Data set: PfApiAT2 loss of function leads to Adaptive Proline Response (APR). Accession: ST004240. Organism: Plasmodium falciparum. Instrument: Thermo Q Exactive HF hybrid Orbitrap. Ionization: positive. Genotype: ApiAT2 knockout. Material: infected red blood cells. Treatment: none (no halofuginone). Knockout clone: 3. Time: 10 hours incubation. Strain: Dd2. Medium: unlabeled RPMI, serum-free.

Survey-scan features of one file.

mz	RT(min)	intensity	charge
197.201	0.37	6.6e5	-
242.258	0.37	3.7e5	-
189.195	0.37	3.3e5	-
240.242	0.37	3.3e5	-
141.000	0.38	3.1e6	1
212.074	0.38	1.0e6	-
101.071	0.38	6.0e5	-
236.071	0.38	5.1e5	-
100.051	0.38	3.9e5	-
210.058	0.38	3.9e5	-
186.196	0.38	2.9e5	-
217.088	0.38	2.7e5	-
100.112	0.38	2.0e6	1
124.087	0.38	1.7e6	-
104.107	0.38	1.5e6	-
163.133	0.38	1.2e6	-
111.092	0.38	1.2e6	1
130.159	0.38	6.5e5	-
284.330	0.38	6.1e5	1
144.138	0.38	4.9e5	-
117.139	0.38	4.8e5	-
118.123	0.38	4.4e5	-
116.107	0.38	3.4e5	-
72.081	0.38	3.1e5	-
760.582	0.38	3.0e5	1
73.076	0.38	2.9e5	-
102.124	0.38	2.7e5	-
86.096	0.39	5.7e5	-
90.977	0.39	2.8e5	-
104.107	0.39	1.4e6	-
436.342	0.41	3.2e5	-
520.508	0.41	2.7e5	1
133.982	0.41	2.7e5	-
103.131	0.41	2.1e6	-
139.123	0.41	1.9e6	-
111.092	0.42	5.8e5	-
158.027	0.42	2.8e6	-
124.087	0.43	2.8e6	-
167.154	0.45	1.3e6	-
139.123	0.47	1.8e6	-
124.087	0.47	3.4e6	-
124.087	0.49	3.3e6	-
103.131	0.49	1.5e6	-
397.165	0.50	3.1e5	-
158.027	0.51	2.5e6	-
139.123	0.51	1.7e6	-
324.076	0.51	5.1e5	-
103.131	0.52	1.5e6	-
124.087	0.58	3.9e6	-
144.982	0.59	1.3e6	1
86.096	0.62	3.9e5	-
100.112	0.62	5.6e5	-
124.087	0.64	3.9e6	-
158.027	0.68	2.7e6	-
74.094	0.68	2.9e5	-
75.100	0.70	1.9e6	-
158.027	0.71	2.6e6	-
103.131	0.76	7.8e5	-
158.027	0.78	2.8e6	-
103.131	0.83	5.7e5	-
114.092	0.85	2.9e5	-
158.027	0.85	2.6e6	-
296.045	0.88	1.0e6	-
250.987	0.97	6.4e5	-
100.112	0.97	3.1e5	-
223.988	1.06	2.9e5	-
145.170	1.08	3.0e5	-
158.027	1.10	3.0e6	-
215.978	1.15	1.3e6	-
237.960	1.15	3.4e5	-
355.063	1.17	2.6e6	1
75.100	1.22	5.0e5	-
364.341	1.26	1.3e6	1
489.356	1.26	5.9e5	1
392.373	1.26	3.8e5	1
319.284	1.26	3.3e5	-
336.310	1.26	3.5e5	1
444.298	1.26	3.5e5	-
296.045	1.30	8.5e5	-
100.076	1.30	3.0e5	-
450.415	1.32	3.2e5	1
436.399	1.33	3.7e5	1
408.368	1.35	1.1e6	1
488.325	1.35	4.0e5	-
265.003	1.36	3.8e5	-
158.027	1.37	3.0e6	-
100.076	1.39	3.3e5	-
163.133	1.43	1.1e6	-
100.076	1.44	3.1e5	-
250.987	1.44	8.7e5	-
452.394	1.46	4.6e5	1
158.027	1.49	3.2e6	-
102.128	1.49	1.1e6	-
158.027	1.51	2.8e6	-
74.096	1.54	2.6e6	-
230.140	1.54	5.8e5	1
429.318	1.55	4.4e5	1
424.363	1.55	3.6e5	-
99.864	1.55	2.7e5	-
124.087	1.57	3.6e6	-
158.027	1.59	2.7e6	-
680.580	1.60	4.7e5	1
684.201	1.61	5.8e5	-
758.219	1.61	3.4e5	1
73.618	1.61	3.0e5	-
691.527	1.62	3.0e5	1
605.550	1.62	2.8e6	1
664.586	1.62	2.7e6	1
645.543	1.62	1.7e6	1
666.602	1.62	8.5e5	1
71.175	1.62	4.2e5	-
674.569	1.62	4.1e5	-
685.201	1.62	3.2e5	-
693.542	1.62	2.9e5	-
601.518	1.63	1.9e6	1
575.502	1.63	1.3e6	1
70.951	1.63	1.1e6	-
610.183	1.63	9.5e5	1
665.511	1.63	9.1e5	1
626.571	1.63	9.0e5	1
667.527	1.63	8.8e5	1
70.727	1.63	8.0e5	-
682.538	1.63	7.8e5	-
73.394	1.63	7.4e5	-
627.534	1.63	5.0e5	-
71.063	1.63	4.1e5	-
623.562	1.63	4.1e5	-
652.586	1.63	3.9e5	1
625.558	1.63	3.7e5	-
650.570	1.63	3.6e5	1
70.950	1.63	3.6e5	-
668.617	1.63	3.6e5	1
70.839	1.63	3.1e5	-
73.505	1.63	3.0e5	-
73.170	1.63	2.7e5	-
549.488	1.63	2.7e5	-
643.527	1.63	3.4e6	1
663.452	1.63	3.3e6	1
684.554	1.63	2.3e6	1
633.527	1.63	1.9e6	-
619.529	1.63	1.8e6	1
621.545	1.63	1.0e6	-
669.544	1.63	8.0e5	1
671.560	1.63	6.2e5	1
599.503	1.63	5.6e5	1
387.288	1.63	5.3e5	1
648.556	1.63	5.1e5	1
363.289	1.63	5.1e5	1
327.289	1.63	5.0e5	-
591.534	1.63	3.2e5	1
708.509	1.63	2.9e5	1
595.529	1.64	9.4e5	-
609.527	1.64	8.4e5	-
654.565	1.64	5.0e5	1
285.221	1.64	3.6e5	-
680.477	1.64	2.8e5	-
654.507	1.64	2.7e5	1
611.543	1.64	3.1e6	-
656.524	1.64	1.3e6	1
624.555	1.64	8.8e5	-
287.236	1.64	5.9e5	1
70.503	1.64	5.8e5	-
683.543	1.64	3.9e5	-
638.333	1.64	3.3e5	-
361.273	1.65	1.0e6	1
616.499	1.65	8.0e5	-
584.524	1.65	7.8e5	-
263.236	1.65	7.6e5	1
622.545	1.65	6.3e5	-
335.257	1.65	5.9e5	1
625.518	1.65	5.2e5	-
219.174	1.65	4.2e5	-
663.494	1.65	4.2e5	1
622.313	1.65	4.1e5	-
606.510	1.65	3.7e5	-
598.540	1.65	5.3e5	1
630.508	1.65	3.4e5	-
510.436	1.65	3.2e5	-
608.524	1.66	2.0e6	-
70.810	1.66	1.1e6	-
591.498	1.66	5.9e5	1
359.257	1.66	5.0e5	-
676.549	1.66	4.6e5	1
596.532	1.66	4.6e5	1
582.509	1.66	3.1e5	1
641.512	1.66	2.4e6	1
639.496	1.66	1.5e6	1
621.309	1.66	1.1e6	-
496.420	1.66	5.2e5	1
626.534	1.66	3.4e5	-
585.527	1.66	3.3e5	-
702.565	1.66	3.0e5	-
674.535	1.66	2.9e5	-
652.551	1.66	3.4e5	-
678.564	1.66	3.1e5	-
593.513	1.66	3.1e5	-
614.440	1.67	4.6e5	-
640.313	1.67	4.5e5	-
371.100	1.68	5.4e5	-
70.922	1.68	4.7e5	-
